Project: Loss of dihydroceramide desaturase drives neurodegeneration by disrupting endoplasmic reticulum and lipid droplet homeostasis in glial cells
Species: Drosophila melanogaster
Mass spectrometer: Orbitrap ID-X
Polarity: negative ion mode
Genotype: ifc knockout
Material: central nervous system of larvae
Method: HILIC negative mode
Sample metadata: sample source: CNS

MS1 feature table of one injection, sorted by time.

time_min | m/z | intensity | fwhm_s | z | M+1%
1.46 | 159.031 | 6.5e3 | 11 | - | -
1.46 | 108.995 | 5.1e3 | 17 | - | -
1.46 | 101.024 | 4.6e3 | 15 | - | -
1.46 | 108.020 | 3.9e3 | 9 | - | -
1.46 | 120.056 | 3.1e3 | 22 | - | -
1.46 | 129.092 | 2.9e3 | 7 | - | -
1.46 | 103.015 | 2.4e3 | 31 | - | -
1.46 | 272.884 | 2.3e3 | 15 | - | -
1.49 | 130.931 | 2.0e4 | 13 | - | -
1.49 | 255.229 | 1.9e4 | 9 | - | -
1.49 | 132.929 | 9.3e3 | 7 | - | -
1.49 | 171.139 | 6.7e3 | 11 | - | -
1.49 | 148.040 | 6.5e3 | 16 | - | -
1.49 | 79.030 | 5.2e3 | 9 | - | -
1.49 | 85.004 | 4.8e3 | 15 | - | -
1.49 | 77.014 | 4.8e3 | 13 | - | -
1.49 | 124.040 | 3.3e3 | 13 | - | -
1.49 | 165.041 | 2.6e3 | 18 | - | -
1.52 | 104.024 | 1.2e4 | 15 | - | -
1.52 | 82.030 | 9.6e3 | 15 | - | -
1.52 | 109.039 | 7.9e3 | 15 | - | -
1.52 | 118.041 | 7.5e3 | 25 | - | -
1.52 | 114.056 | 6.2e3 | 7 | - | -
1.52 | 105.046 | 6.2e3 | 15 | - | -
1.52 | 142.041 | 5.1e3 | 16 | - | -
1.52 | 137.035 | 4.0e3 | 17 | - | -
1.52 | 115.040 | 3.5e3 | 11 | - | -
1.52 | 154.087 | 2.9e3 | 9 | - | -
1.52 | 105.029 | 2.8e3 | 9 | - | -
1.52 | 127.040 | 2.8e3 | 29 | - | -
1.52 | 94.030 | 2.7e3 | 11 | - | -
1.52 | 135.056 | 2.6e3 | 13 | - | -
1.52 | 227.092 | 2.1e3 | 42 | - | -
1.52 | 169.087 | 1.8e3 | 13 | - | -
1.55 | 116.927 | 1.5e4 | 7 | - | -
1.55 | 114.935 | 1.4e4 | 9 | - | -
1.55 | 121.028 | 1.0e4 | 7 | - | -
1.55 | 68.013 | 7.0e3 | 11 | - | -
1.55 | 100.986 | 6.7e3 | 7 | - | -
1.55 | 133.040 | 6.5e3 | 9 | - | -
1.55 | 112.004 | 5.7e3 | 20 | - | -
1.55 | 109.942 | 5.2e3 | 11 | - | -
1.55 | 144.975 | 3.0e3 | 7 | - | -
1.55 | 72.993 | 2.9e3 | 7 | - | -
1.55 | 203.869 | 2.8e3 | 13 | - | -
1.55 | 122.024 | 2.2e3 | 20 | - | -
1.55 | 154.942 | 1.8e3 | 16 | - | -
1.58 | 135.943 | 2.1e4 | 16 | - | -
1.58 | 165.015 | 1.6e4 | 7 | - | -
1.58 | 111.020 | 8.2e3 | 11 | - | -
1.58 | 108.020 | 6.1e3 | 7 | - | -
1.58 | 114.934 | 5.3e3 | 9 | - | -
1.58 | 94.013 | 5.2e3 | 13 | - | -
1.58 | 259.119 | 4.6e3 | 20 | - | -
1.58 | 93.008 | 4.2e3 | 16 | - | -
1.58 | 146.966 | 4.2e3 | 9 | - | -
1.58 | 144.020 | 4.0e3 | 29 | - | -
1.58 | 98.967 | 3.6e3 | 7 | - | -
1.58 | 105.936 | 3.6e3 | 18 | - | -
1.58 | 717.595 | 3.4e3 | 14 | 1 | 63
1.58 | 125.900 | 3.4e3 | 22 | - | -
1.58 | 76.619 | 2.7e3 | 13 | - | -
1.58 | 156.056 | 2.7e3 | 13 | - | -
1.58 | 215.838 | 2.1e3 | 7 | - | -
1.58 | 162.956 | 2.1e3 | 7 | - | -
1.58 | 113.989 | 2.0e3 | 9 | - | -
1.61 | 173.495 | 8.3e3 | 32 | - | -
1.61 | 162.031 | 5.5e3 | 13 | - | -
1.61 | 339.927 | 5.3e3 | 7 | - | -
1.61 | 73.504 | 5.1e3 | 11 | - | -
1.61 | 253.087 | 4.7e3 | 31 | - | -
1.61 | 73.503 | 3.5e3 | 11 | - | -
1.61 | 136.040 | 3.0e3 | 9 | - | -
1.61 | 290.775 | 2.5e3 | 7 | - | -
1.61 | 101.981 | 2.4e3 | 9 | - | -
1.61 | 160.015 | 2.4e3 | 15 | - | -
1.61 | 76.618 | 2.1e3 | 9 | - | -
1.61 | 107.934 | 2.0e3 | 14 | - | -
1.64 | 273.076 | 2.1e4 | 7 | - | -
1.64 | 633.499 | 2.1e4 | 11 | 1 | 63
1.64 | 87.008 | 9.3e3 | 7 | - | -
1.64 | 132.020 | 7.0e3 | 13 | - | -
1.64 | 144.057 | 5.8e3 | 13 | - | -
1.64 | 143.036 | 5.6e3 | 13 | - | -
1.64 | 132.056 | 4.0e3 | 20 | - | -
1.64 | 176.046 | 3.7e3 | 23 | - | -
1.64 | 139.051 | 3.0e3 | 16 | - | -
1.64 | 307.166 | 2.2e3 | 31 | - | -
1.64 | 115.030 | 1.9e3 | 25 | - | -
1.64 | 196.062 | 1.9e3 | 25 | - | -
1.64 | 207.042 | 1.9e3 | 13 | - | -
1.64 | 229.072 | 1.8e3 | 18 | - | -
1.67 | 297.154 | 6.4e3 | 21 | - | -
1.67 | 127.075 | 4.8e3 | 9 | - | -
1.67 | 182.047 | 1.8e3 | 16 | - | -
1.70 | 141.020 | 1.6e4 | 22 | - | -
1.70 | 297.153 | 8.3e3 | 18 | - | -
1.70 | 137.035 | 7.4e3 | 14 | - | -
1.70 | 145.050 | 7.1e3 | 11 | - | -
1.70 | 248.080 | 5.5e3 | 18 | - | -
1.70 | 92.024 | 5.1e3 | 13 | - | -
1.70 | 162.982 | 5.1e3 | 14 | - | -
1.70 | 108.020 | 4.9e3 | 12 | - | -
1.70 | 215.093 | 4.4e3 | 21 | - | -
1.70 | 160.015 | 4.1e3 | 12 | - | -
1.70 | 239.140 | 4.0e3 | 20 | - | -
1.70 | 128.010 | 3.8e3 | 18 | - | -
1.70 | 156.057 | 3.7e3 | 9 | - | -
1.70 | 265.148 | 3.6e3 | 13 | - | -
1.70 | 135.056 | 3.5e3 | 11 | - | -
1.70 | 146.036 | 3.4e3 | 16 | - | -
1.70 | 87.003 | 3.1e3 | 16 | - | -
1.70 | 72.993 | 3.0e3 | 9 | - | -
1.70 | 114.019 | 2.5e3 | 9 | - | -
1.70 | 68.996 | 2.5e3 | 13 | - | -
1.70 | 172.051 | 2.4e3 | 27 | - | -
1.70 | 162.956 | 2.0e3 | 7 | - | -
1.70 | 194.047 | 1.9e3 | 25 | - | -
1.70 | 236.105 | 1.9e3 | 24 | - | -
1.73 | 99.926 | 2.4e4 | 16 | - | -
1.73 | 98.025 | 2.3e4 | 82 | - | -
1.73 | 107.025 | 2.2e4 | 23 | - | -
1.73 | 325.184 | 2.0e4 | 16 | 1 | 26
1.73 | 117.929 | 2.0e4 | 16 | - | -
1.73 | 237.125 | 2.0e4 | 14 | 1 | 14
1.73 | 106.041 | 2.0e4 | 20 | - | -
1.73 | 95.025 | 1.9e4 | 34 | - | -
1.73 | 311.169 | 1.9e4 | 18 | 1 | 19
1.73 | 143.035 | 1.9e4 | 23 | - | -
1.73 | 171.064 | 1.6e4 | 12 | - | -
1.73 | 96.970 | 1.6e4 | 7 | - | -
1.73 | 109.942 | 1.4e4 | 14 | - | -
1.73 | 288.779 | 1.4e4 | 14 | - | -
1.73 | 130.041 | 1.4e4 | 20 | - | -
1.73 | 120.057 | 1.3e4 | 18 | - | -
1.73 | 159.031 | 1.2e4 | 16 | - | -
1.73 | 133.041 | 9.7e3 | 16 | - | -
1.73 | 148.051 | 9.6e3 | 13 | - | -
1.73 | 96.009 | 9.6e3 | 32 | - | -
1.73 | 103.004 | 9.4e3 | 16 | - | -
1.73 | 85.004 | 9.0e3 | 18 | - | -
1.73 | 339.200 | 8.5e3 | 16 | - | -
1.73 | 112.004 | 8.3e3 | 9 | - | -
1.73 | 162.031 | 8.1e3 | 7 | - | -
1.73 | 110.025 | 8.0e3 | 29 | - | -
1.73 | 181.052 | 6.9e3 | 18 | - | -
1.73 | 238.109 | 6.6e3 | 16 | - | -
1.73 | 123.902 | 6.4e3 | 7 | - | -
1.73 | 187.061 | 6.2e3 | 11 | - | -
1.73 | 144.057 | 6.1e3 | 7 | - | -
1.73 | 118.927 | 6.0e3 | 14 | - | -
1.73 | 139.938 | 5.7e3 | 14 | - | -
1.73 | 90.009 | 5.5e3 | 23 | - | -
1.73 | 122.036 | 5.1e3 | 31 | - | -
1.73 | 119.024 | 5.1e3 | 21 | - | -
1.73 | 158.036 | 5.0e3 | 22 | - | -
1.73 | 161.047 | 5.0e3 | 7 | - | -
1.73 | 98.967 | 4.9e3 | 11 | - | -
1.73 | 190.073 | 4.9e3 | 12 | - | -
1.73 | 148.040 | 4.8e3 | 12 | - | -
1.73 | 111.937 | 4.6e3 | 31 | - | -
1.73 | 162.067 | 4.5e3 | 20 | - | -
1.73 | 163.026 | 4.3e3 | 7 | - | -
1.73 | 277.130 | 4.3e3 | 20 | - | -
1.73 | 120.020 | 4.3e3 | 14 | - | -
1.73 | 121.039 | 4.3e3 | 23 | - | -
1.73 | 107.024 | 4.1e3 | 23 | - | -
1.73 | 110.940 | 4.1e3 | 56 | - | -
1.73 | 157.049 | 4.1e3 | 11 | - | -
1.73 | 122.025 | 3.9e3 | 14 | - | -
1.73 | 147.029 | 3.9e3 | 11 | - | -
1.73 | 135.020 | 3.9e3 | 20 | - | -
1.73 | 160.051 | 3.8e3 | 12 | - | -
1.73 | 183.067 | 3.7e3 | 20 | - | -
1.73 | 153.067 | 3.7e3 | 12 | - | -
1.73 | 94.005 | 3.7e3 | 21 | - | -
1.73 | 170.082 | 3.7e3 | 14 | - | -
1.73 | 116.024 | 3.6e3 | 23 | - | -
1.73 | 117.928 | 3.4e3 | 36 | - | -
1.73 | 245.103 | 3.3e3 | 34 | - | -
1.73 | 149.035 | 3.2e3 | 21 | - | -
1.73 | 241.996 | 3.2e3 | 14 | - | -
1.73 | 199.061 | 3.0e3 | 23 | - | -
1.73 | 231.087 | 2.9e3 | 43 | - | -
1.73 | 143.071 | 2.9e3 | 23 | - | -
1.73 | 141.030 | 2.9e3 | 11 | - | -
1.73 | 177.076 | 2.8e3 | 14 | - | -
1.73 | 189.076 | 2.8e3 | 18 | - | -
1.73 | 170.036 | 2.7e3 | 16 | - | -
1.73 | 155.036 | 2.6e3 | 18 | - | -
1.73 | 126.019 | 2.5e3 | 34 | - | -
1.73 | 100.926 | 2.5e3 | 14 | - | -
1.73 | 145.041 | 2.3e3 | 29 | - | -
1.73 | 743.544 | 2.2e3 | 20 | - | -
1.73 | 182.988 | 2.2e3 | 32 | - | -
1.73 | 138.987 | 2.1e3 | 18 | - | -
1.73 | 255.088 | 2.1e3 | 16 | - | -
1.73 | 174.067 | 2.1e3 | 38 | - | -
1.73 | 158.072 | 2.1e3 | 21 | - | -
1.73 | 239.059 | 2.1e3 | 14 | - | -
1.73 | 183.031 | 2.0e3 | 11 | - | -
1.73 | 199.007 | 2.0e3 | 9 | - | -
1.73 | 155.035 | 2.0e3 | 29 | - | -
1.73 | 138.941 | 2.0e3 | 11 | - | -
1.73 | 140.025 | 1.9e3 | 155 | - | -
1.73 | 289.129 | 1.8e3 | 21 | - | -
1.76 | 111.020 | 2.1e4 | 11 | - | -
1.76 | 68.013 | 1.5e4 | 18 | - | -
1.76 | 115.040 | 9.3e3 | 14 | - | -
1.76 | 137.035 | 8.3e3 | 9 | - | -
1.76 | 84.009 | 5.5e3 | 11 | - | -
1.76 | 116.926 | 5.3e3 | 11 | - | -
1.76 | 151.051 | 4.0e3 | 12 | - | -
1.76 | 134.036 | 3.8e3 | 13 | - | -
1.76 | 68.996 | 3.6e3 | 9 | - | -
1.76 | 124.040 | 3.1e3 | 18 | - | -
1.76 | 156.066 | 2.6e3 | 14 | - | -
1.76 | 82.041 | 2.6e3 | 11 | - | -
1.76 | 120.045 | 1.8e3 | 18 | - | -
1.76 | 113.024 | 1.8e3 | 58 | - | -
1.76 | 132.923 | 1.8e3 | 33 | - | -
1.79 | 73.029 | 1.2e4 | 7 | - | -
1.79 | 139.051 | 1.2e4 | 9 | - | -
1.79 | 99.009 | 8.8e3 | 7 | - | -
1.79 | 194.082 | 8.8e3 | 5 | - | -
1.79 | 173.045 | 7.1e3 | 12 | - | -
1.79 | 143.071 | 7.1e3 | 7 | - | -
1.79 | 147.066 | 6.3e3 | 5 | - | -
1.79 | 119.034 | 5.8e3 | 9 | - | -
1.79 | 138.030 | 4.7e3 | 12 | - | -
1.79 | 152.046 | 4.2e3 | 14 | - | -
1.79 | 94.030 | 3.9e3 | 12 | - | -
1.79 | 138.019 | 3.8e3 | 21 | - | -
1.79 | 144.030 | 3.4e3 | 9 | - | -
1.79 | 89.014 | 3.2e3 | 11 | - | -
1.79 | 123.020 | 2.6e3 | 11 | - | -
1.79 | 97.066 | 2.5e3 | 29 | - | -
1.79 | 243.088 | 2.3e3 | 20 | - | -
1.79 | 134.072 | 2.2e3 | 20 | - | -
1.79 | 205.072 | 1.9e3 | 22 | - | -
1.82 | 103.039 | 2.2e4 | 7 | - | -
1.82 | 130.931 | 1.6e4 | 9 | - | -
1.82 | 161.045 | 1.5e4 | 9 | - | -
1.82 | 173.493 | 1.5e4 | 11 | - | -
1.82 | 172.063 | 1.5e4 | 7 | - | -
1.82 | 133.051 | 1.5e4 | 11 | - | -
1.82 | 130.051 | 1.2e4 | 7 | - | -
1.82 | 93.001 | 1.2e4 | 11 | - | -
1.82 | 95.980 | 1.2e4 | 12 | - | -
1.82 | 144.045 | 1.1e4 | 9 | - | -
1.82 | 117.056 | 9.3e3 | 9 | - | -
1.82 | 146.046 | 8.7e3 | 7 | - | -
1.82 | 101.024 | 8.1e3 | 14 | - | -
1.82 | 163.061 | 7.8e3 | 11 | - | -
1.82 | 96.960 | 7.7e3 | 9 | - | -
1.82 | 87.045 | 7.4e3 | 12 | - | -
1.82 | 283.258 | 7.4e3 | 22 | - | -
1.82 | 114.019 | 6.8e3 | 7 | - | -
1.82 | 468.240 | 6.6e3 | 5 | - | -
1.82 | 132.057 | 6.2e3 | 14 | - | -
1.82 | 142.051 | 6.1e3 | 11 | - | -
1.82 | 74.991 | 6.1e3 | 13 | - | -
1.82 | 167.036 | 5.9e3 | 23 | - | -
1.82 | 243.124 | 5.4e3 | 9 | - | -
1.82 | 110.036 | 5.1e3 | 7 | - | -
1.82 | 123.056 | 4.7e3 | 7 | - | -
1.82 | 145.051 | 4.6e3 | 14 | - | -
1.82 | 92.021 | 4.5e3 | 11 | - | -
1.82 | 171.032 | 4.4e3 | 7 | - | -
1.82 | 178.062 | 4.4e3 | 9 | - | -
1.82 | 151.040 | 3.7e3 | 18 | - | -
1.82 | 111.009 | 3.5e3 | 12 | - | -
1.82 | 203.092 | 3.4e3 | 16 | - | -
1.82 | 273.135 | 3.4e3 | 18 | - | -
1.82 | 149.044 | 3.2e3 | 14 | - | -
1.82 | 157.087 | 3.2e3 | 18 | - | -
1.82 | 161.035 | 3.0e3 | 20 | - | -
1.82 | 164.046 | 2.9e3 | 43 | - | -
1.82 | 164.035 | 2.8e3 | 18 | - | -
1.82 | 271.119 | 2.6e3 | 14 | - | -
1.82 | 155.009 | 2.6e3 | 9 | - | -
1.82 | 93.018 | 2.6e3 | 18 | - | -
1.82 | 241.108 | 2.5e3 | 27 | - | -
1.82 | 167.046 | 2.3e3 | 18 | - | -
1.82 | 84.020 | 2.2e3 | 20 | - | -
1.82 | 127.015 | 2.1e3 | 56 | - | -
1.82 | 285.135 | 1.9e3 | 16 | - | -
1.85 | 83.024 | 1.6e4 | 20 | - | -
1.85 | 255.229 | 1.5e4 | 9 | - | -
1.85 | 82.030 | 9.5e3 | 57 | - | -
1.85 | 79.030 | 7.3e3 | 5 | - | -
1.85 | 357.089 | 6.5e3 | 7 | - | -
1.85 | 170.997 | 6.1e3 | 11 | - | -
1.85 | 129.056 | 6.0e3 | 12 | - | -
1.85 | 143.108 | 5.9e3 | 13 | - | -
1.85 | 114.056 | 5.4e3 | 16 | - | -
1.85 | 101.061 | 5.3e3 | 7 | - | -
1.85 | 81.046 | 4.0e3 | 34 | - | -
1.85 | 86.025 | 2.8e3 | 20 | - | -
1.85 | 134.894 | 2.6e3 | 7 | - | -
1.88 | 88.004 | 9.5e3 | 38 | - | -
1.88 | 115.076 | 3.6e3 | 20 | - | -
1.88 | 96.985 | 2.1e3 | 20 | - | -
1.88 | 295.808 | 1.8e3 | 18 | - | -
1.91 | 75.009 | 2.4e4 | 9 | - | -
1.91 | 165.019 | 2.2e4 | 13 | - | -
1.91 | 132.929 | 7.5e3 | 9 | - | -
1.91 | 324.195 | 6.8e3 | 13 | - | -
1.91 | 279.060 | 6.0e3 | 13 | - | -
1.91 | 133.050 | 5.7e3 | 16 | - | -
1.91 | 167.058 | 4.9e3 | 9 | - | -
1.91 | 102.056 | 4.9e3 | 9 | - | -
1.91 | 327.997 | 3.2e3 | 22 | - | -
1.91 | 124.040 | 2.8e3 | 27 | - | -
1.91 | 129.032 | 2.3e3 | 20 | - | -
1.91 | 117.030 | 1.9e3 | 23 | - | -
1.94 | 121.029 | 1.0e4 | 70 | - | -
1.94 | 339.123 | 5.9e3 | 24 | - | -
1.94 | 136.943 | 5.8e3 | 31 | - | -
1.94 | 282.252 | 5.4e3 | 109 | - | -
1.94 | 123.902 | 4.7e3 | 9 | - | -
1.94 | 150.988 | 2.9e3 | 9 | - | -
1.97 | 150.989 | 2.1e4 | 5 | - | -
1.97 | 116.072 | 8.1e3 | 59 | - | -
1.97 | 168.050 | 5.0e3 | 29 | - | -
1.97 | 132.020 | 5.0e3 | 22 | - | -
1.97 | 237.092 | 4.7e3 | 15 | - | -
1.97 | 302.001 | 4.5e3 | 24 | - | -
1.97 | 111.056 | 3.4e3 | 18 | - | -
1.97 | 336.327 | 2.6e3 | 18 | - | -
1.97 | 689.564 | 2.3e3 | 22 | - | -
1.97 | 380.906 | 2.0e3 | 13 | - | -
1.97 | 84.028 | 1.9e3 | 9 | - | -
1.97 | 405.974 | 1.8e3 | 9 | - | -
2.00 | 255.229 | 1.8e4 | 9 | - | -
2.00 | 148.040 | 6.8e3 | 22 | - | -
2.00 | 118.051 | 5.7e3 | 50 | - | -
2.00 | 162.982 | 3.5e3 | 13 | - | -
2.00 | 132.057 | 2.9e3 | 13 | - | -
2.00 | 166.041 | 1.9e3 | 35 | - | -
2.03 | 283.259 | 1.4e4 | 16 | - | -
2.03 | 241.218 | 5.3e3 | 73 | - | -
2.03 | 142.051 | 4.5e3 | 15 | - | -
2.03 | 105.046 | 3.7e3 | 16 | - | -
2.03 | 141.030 | 3.3e3 | 22 | - | -
2.03 | 155.046 | 3.3e3 | 15 | - | -
2.03 | 171.012 | 2.6e3 | 13 | - | -
2.03 | 139.938 | 2.5e3 | 20 | - | -
2.03 | 164.072 | 2.5e3 | 20 | - | -
2.03 | 150.056 | 2.4e3 | 13 | - | -
2.03 | 127.040 | 2.2e3 | 11 | - | -
2.06 | 172.958 | 6.5e3 | 24 | - | -
2.06 | 102.020 | 4.1e3 | 17 | - | -
2.06 | 96.985 | 3.0e3 | 11 | - | -
2.06 | 94.013 | 3.0e3 | 11 | - | -
2.06 | 213.186 | 2.8e3 | 31 | - | -
2.06 | 185.155 | 2.3e3 | 31 | - | -
2.09 | 111.019 | 9.5e3 | 7 | - | -
2.09 | 110.025 | 5.4e3 | 33 | - | -
2.09 | 99.045 | 2.9e3 | 11 | - | -
2.09 | 115.051 | 2.3e3 | 16 | - | -
2.09 | 123.056 | 2.0e3 | 11 | - | -
2.09 | 86.025 | 1.8e3 | 15 | - | -
2.12 | 96.970 | 6.8e3 | 11 | - | -
2.12 | 114.020 | 5.7e3 | 15 | - | -
2.12 | 74.024 | 5.1e3 | 75 | - | -
2.12 | 94.030 | 2.8e3 | 20 | - | -
2.12 | 74.991 | 2.7e3 | 18 | - | -
2.12 | 117.046 | 2.3e3 | 22 | - | -
2.15 | 255.229 | 1.8e4 | 37 | - | -
2.15 | 93.035 | 6.2e3 | 29 | - | -
2.15 | 112.004 | 5.0e3 | 28 | - | -
2.15 | 170.997 | 4.8e3 | 31 | - | -
2.15 | 158.036 | 3.0e3 | 17 | - | -
2.15 | 108.045 | 2.1e3 | 13 | - | -
2.15 | 140.918 | 1.8e3 | 7 | - | -
2.19 | 147.030 | 5.4e3 | 18 | - | -
2.19 | 162.982 | 3.5e3 | 11 | - | -
2.19 | 142.917 | 3.1e3 | 7 | - | -
2.19 | 159.066 | 3.0e3 | 18 | - | -
2.19 | 144.020 | 2.8e3 | 17 | - | -
2.19 | 94.005 | 2.5e3 | 9 | - | -
2.19 | 115.051 | 2.3e3 | 7 | - | -
2.19 | 127.040 | 2.2e3 | 7 | - | -
2.19 | 257.240 | 2.1e3 | 42 | - | -
2.19 | 131.036 | 2.1e3 | 15 | - | -
2.19 | 144.066 | 2.0e3 | 20 | - | -
2.22 | 137.035 | 4.7e3 | 13 | - | -
2.22 | 157.087 | 3.7e3 | 17 | - | -
2.22 | 155.046 | 3.3e3 | 17 | - | -
2.22 | 129.092 | 3.2e3 | 33 | - | -
2.22 | 127.051 | 3.2e3 | 15 | - | -
2.22 | 77.014 | 2.1e3 | 44 | - | -
2.22 | 169.849 | 1.8e3 | 13 | - | -
2.25 | 136.052 | 5.6e3 | 33 | - | -
2.25 | 91.040 | 3.2e3 | 30 | - | -
2.25 | 103.004 | 2.0e3 | 42 | - | -
2.25 | 585.346 | 1.8e3 | 24 | - | -
2.28 | 132.929 | 8.6e3 | 59 | - | -
2.28 | 78.918 | 8.2e3 | 15 | - | -
